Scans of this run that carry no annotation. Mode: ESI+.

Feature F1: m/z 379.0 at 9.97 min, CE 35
310.0:30 311.0:100

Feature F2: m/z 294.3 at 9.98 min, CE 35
173.1:3 249.0:100 276.3:3

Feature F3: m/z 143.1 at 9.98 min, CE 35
57.4:2 97.3:4 102.2:5 115.3:8 122.7:4 125.2:100

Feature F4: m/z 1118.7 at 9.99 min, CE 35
379.3:100 631.5:20

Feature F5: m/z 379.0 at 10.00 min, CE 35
310.0:29 311.0:100

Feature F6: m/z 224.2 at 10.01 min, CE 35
121.3:2 122.5:3 142.4:3 150.1:3 164.2:2 165.1:16 168.2:4 177.6:11 178.3:27 180.3:2 182.0:8 183.1:50 187.7:4 196.3:26 201.0:8 202.9:2 206.0:27 207.1:100 208.2:17 212.2:5 215.0:11 215.7:4

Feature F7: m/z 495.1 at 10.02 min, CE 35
213.5:10 245.4:31 263.0:6 265.2:15 309.5:10 315.1:10 317.1:27 338.9:24 342.0:26 346.2:100 347.8:42 352.3:10 360.9:100 382.7:16 397.0:13 403.4:13 413.4:8 425.9:21 441.3:14 449.4:22 459.2:8 477.2:6

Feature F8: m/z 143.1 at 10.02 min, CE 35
97.3:5 102.2:3 115.1:5 125.2:100

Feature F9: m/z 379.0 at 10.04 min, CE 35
310.0:34 311.0:100

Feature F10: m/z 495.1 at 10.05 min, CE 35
227.2:2 320.1:3 335.3:5 346.0:100 346.6:3 361.1:3 363.2:12 392.3:3 407.7:2 420.2:5 437.6:4 438.5:2 451.1:3 458.2:2 476.2:4 477.2:28 478.2:3

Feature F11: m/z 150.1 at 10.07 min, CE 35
104.2:31 133.1:100

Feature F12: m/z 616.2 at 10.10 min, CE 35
308.1:22 309.1:22 404.9:8 406.0:13 423.1:53 424.0:100 448.2:3

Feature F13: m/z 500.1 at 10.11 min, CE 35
200.1:10 273.5:10 308.2:72 326.4:36 332.2:74 360.2:10 361.1:14 368.4:20 370.5:30 385.1:71 407.1:46 437.6:17 456.1:30 465.2:20 481.8:25 483.0:100

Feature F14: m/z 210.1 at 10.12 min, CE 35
175.1:6 193.0:100

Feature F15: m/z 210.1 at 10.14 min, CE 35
175.2:5 192.9:100

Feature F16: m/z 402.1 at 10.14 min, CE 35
175.5:6 186.4:9 194.8:9 205.1:23 228.1:4 240.2:100 283.2:10 300.2:33 311.5:25 312.5:44 316.5:24 331.0:19 342.5:13 348.9:8 384.2:17 386.9:27

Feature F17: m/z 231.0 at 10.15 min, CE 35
74.4:2 116.2:5 132.0:6 136.1:3 152.1:5 156.3:3 157.4:4 171.3:7 175.3:8 184.2:13 185.3:11 187.2:12 195.2:5 196.2:12 202.4:4 212.1:5 213.1:100 214.2:12

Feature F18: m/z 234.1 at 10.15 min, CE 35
72.3:4 104.3:14 126.3:5 130.2:4 134.2:9 144.9:9 146.7:6 148.9:5 152.3:3 161.3:6 163.2:4 165.3:3 174.2:4 187.3:14 188.3:40 192.4:4 197.8:16 199.1:5 206.2:31 215.5:35 216.2:100 217.2:15

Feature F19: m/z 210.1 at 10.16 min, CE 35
175.0:6 192.9:100

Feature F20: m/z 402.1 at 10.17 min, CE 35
139.1:31 151.3:40 215.2:27 240.4:87 279.1:27 286.2:28 298.4:12 301.4:89 345.2:77 354.4:25 359.2:44 371.3:42 382.7:37 384.3:90 393.0:100 402.0:25

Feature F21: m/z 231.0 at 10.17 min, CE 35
116.4:8 117.6:6 123.3:9 125.2:3 130.2:6 142.5:4 148.3:21 150.2:2 157.1:10 171.3:8 184.6:7 185.3:12 186.5:23 187.4:28 196.3:18 203.3:3 207.3:16 208.1:14 212.9:100 213.8:54 214.4:20 222.7:7

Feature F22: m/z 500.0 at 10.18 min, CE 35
188.6:44 221.0:61 255.4:9 308.2:13 400.2:84 402.0:40 404.1:45 412.5:63 435.3:19 453.7:26 465.0:100 481.3:9 482.2:38

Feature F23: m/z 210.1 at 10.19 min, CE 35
175.1:7 193.0:100

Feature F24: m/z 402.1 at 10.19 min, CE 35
190.3:32 269.9:24 276.1:35 312.2:100 331.0:32 366.4:80 367.1:99 374.0:35 385.5:59

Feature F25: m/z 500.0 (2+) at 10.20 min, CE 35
217.4:50 326.0:46 349.4:100 443.3:54 452.9:38 469.2:49 472.3:33 482.2:68

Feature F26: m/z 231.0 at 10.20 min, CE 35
106.2:4 109.2:9 116.3:17 129.1:8 132.8:12 143.4:8 145.1:17 155.4:7 161.2:9 171.2:15 175.5:10 183.8:13 185.4:12 187.4:18 189.4:7 195.2:14 196.3:27 203.3:23 212.0:28 213.0:100 214.1:61 222.5:14

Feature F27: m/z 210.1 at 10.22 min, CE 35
175.1:7 193.0:100

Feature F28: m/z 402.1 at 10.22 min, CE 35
240.0:32 241.9:13 272.2:100 275.9:92 286.4:14 304.3:52 314.5:21 320.0:21 340.2:22 342.1:13 343.3:16 369.7:17 384.4:37 387.7:83

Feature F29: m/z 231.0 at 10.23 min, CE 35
127.1:15 130.2:17 132.2:21 139.2:23 144.3:11 147.3:51 170.8:26 183.1:13 184.3:47 185.3:52 187.3:18 189.2:26 195.0:16 212.3:34 213.1:100 214.3:35 216.1:15

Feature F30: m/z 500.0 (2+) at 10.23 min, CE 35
253.3:15 271.1:12 317.3:59 325.1:13 338.3:44 367.6:80 395.4:24 404.0:46 482.3:100

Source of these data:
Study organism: Spinacia oleracea
Mass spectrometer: LTQ-FT (Thermo Fisher Scientific)
Sample: organism: Spinacia oleracea; cultivar: Kanaji; tissue: leaf
Data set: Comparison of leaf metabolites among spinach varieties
